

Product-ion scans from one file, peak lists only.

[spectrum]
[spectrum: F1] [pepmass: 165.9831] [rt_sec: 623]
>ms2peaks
83.9299 (4%) | 115.9642 (15%) | 133.9748 (5%) | 142.9671 (100%) | 165.9831 (10%)

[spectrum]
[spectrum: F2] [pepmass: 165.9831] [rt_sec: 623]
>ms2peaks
115.9643 (7%) | 142.9672 (100%) | 165.9832 (9%)

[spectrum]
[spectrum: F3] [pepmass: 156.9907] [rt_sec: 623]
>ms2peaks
109.0225 (6%) | 110.0201 (76%) | 111.0202 (100%) | 112.0179 (42%) | 113.0166 (6%)
113.9636 (7%) | 115.9641 (2%) | 138.9954 (4%) | 139.9879 (34%) | 141.9834 (13%)
144.9822 (4%) | 154.9903 (24%) | 156.9907 (9%)

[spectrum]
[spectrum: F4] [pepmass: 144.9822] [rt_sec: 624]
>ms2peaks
62.9293 (21%) | 103.9556 (7%) | 120.9651 (4%) | 121.9663 (100%) | 144.9824 (10%)

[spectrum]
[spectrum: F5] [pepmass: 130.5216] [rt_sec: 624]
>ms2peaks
111.9682 (6%) | 112.9666 (7%) | 113.9635 (100%) | 114.9640 (2%) | 115.9639 (32%)
117.9593 (13%)

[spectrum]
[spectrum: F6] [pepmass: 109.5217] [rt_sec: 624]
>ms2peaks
77.9986 (11%) | 86.0066 (3%) | 87.0041 (100%) | 96.0093 (12%)

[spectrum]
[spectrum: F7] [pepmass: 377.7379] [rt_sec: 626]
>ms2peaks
94.0452 (100%) | 95.0439 (14%) | 377.7379 (67%)

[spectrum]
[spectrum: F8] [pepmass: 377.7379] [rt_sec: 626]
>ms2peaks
377.7385 (100%)

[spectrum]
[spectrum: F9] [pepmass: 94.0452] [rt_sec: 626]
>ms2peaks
71.0292 (100%) | 80.0344 (23%)

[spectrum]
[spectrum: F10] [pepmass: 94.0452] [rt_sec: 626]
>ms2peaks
71.0293 (100%)

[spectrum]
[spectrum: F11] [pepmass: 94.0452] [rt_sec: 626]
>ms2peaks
71.0292 (100%)

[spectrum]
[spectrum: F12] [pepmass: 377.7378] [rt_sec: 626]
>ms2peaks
377.3204 (100%)

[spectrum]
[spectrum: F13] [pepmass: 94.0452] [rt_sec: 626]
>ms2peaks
71.0292 (100%) | 80.0344 (20%)

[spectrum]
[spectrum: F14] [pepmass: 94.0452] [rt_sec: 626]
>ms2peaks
71.0292 (100%)

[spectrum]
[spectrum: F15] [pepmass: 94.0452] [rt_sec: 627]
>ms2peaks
94.0452 (100%)

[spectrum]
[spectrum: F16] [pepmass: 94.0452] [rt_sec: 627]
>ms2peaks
71.0292 (100%) | 80.0345 (23%)

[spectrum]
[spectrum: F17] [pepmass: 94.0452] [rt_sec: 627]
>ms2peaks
71.0293 (100%)

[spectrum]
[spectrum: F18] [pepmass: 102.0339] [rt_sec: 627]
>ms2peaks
56.9651 (100%) | 70.0127 (12%) | 79.0179 (43%) | 88.0233 (23%)

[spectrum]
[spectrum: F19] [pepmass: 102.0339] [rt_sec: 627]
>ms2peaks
56.9650 (100%) | 79.0179 (49%) | 88.0233 (27%)

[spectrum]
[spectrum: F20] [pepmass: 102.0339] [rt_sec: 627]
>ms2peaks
56.9651 (100%) | 79.0180 (43%) | 88.0233 (23%)

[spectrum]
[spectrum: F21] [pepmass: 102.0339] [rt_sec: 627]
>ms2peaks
56.9651 (100%) | 79.0180 (43%) | 97.0078 (30%)

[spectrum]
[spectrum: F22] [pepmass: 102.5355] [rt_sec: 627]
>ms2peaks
56.9650 (100%) | 79.0177 (32%)

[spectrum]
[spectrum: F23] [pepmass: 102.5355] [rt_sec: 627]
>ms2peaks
56.9651 (100%) | 79.0180 (40%)

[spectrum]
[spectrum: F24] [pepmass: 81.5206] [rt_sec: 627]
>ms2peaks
56.9651 (100%) | 58.5049 (7%) | 67.5100 (22%) | 76.5152 (10%)

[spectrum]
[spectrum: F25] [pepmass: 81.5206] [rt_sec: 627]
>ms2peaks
56.9651 (100%) | 67.5100 (25%) | 76.5152 (12%)

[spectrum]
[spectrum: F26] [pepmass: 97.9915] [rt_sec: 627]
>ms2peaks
56.9425 (5%) | 56.9651 (100%) | 72.9372 (6%)

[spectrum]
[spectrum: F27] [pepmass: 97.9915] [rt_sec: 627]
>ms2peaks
56.9425 (20%) | 56.9651 (100%) | 72.9372 (24%) | 90.9478 (8%)

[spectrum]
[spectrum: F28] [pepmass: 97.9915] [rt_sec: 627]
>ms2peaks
56.9426 (6%) | 56.9651 (100%) | 72.9372 (7%)

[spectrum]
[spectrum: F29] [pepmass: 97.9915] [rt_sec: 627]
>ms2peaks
56.9651 (100%) | 72.9372 (7%)

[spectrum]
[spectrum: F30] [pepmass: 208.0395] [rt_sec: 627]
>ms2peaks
84.9598 (100%) | 115.9642 (40%) | 125.9864 (29%) | 143.9971 (49%)
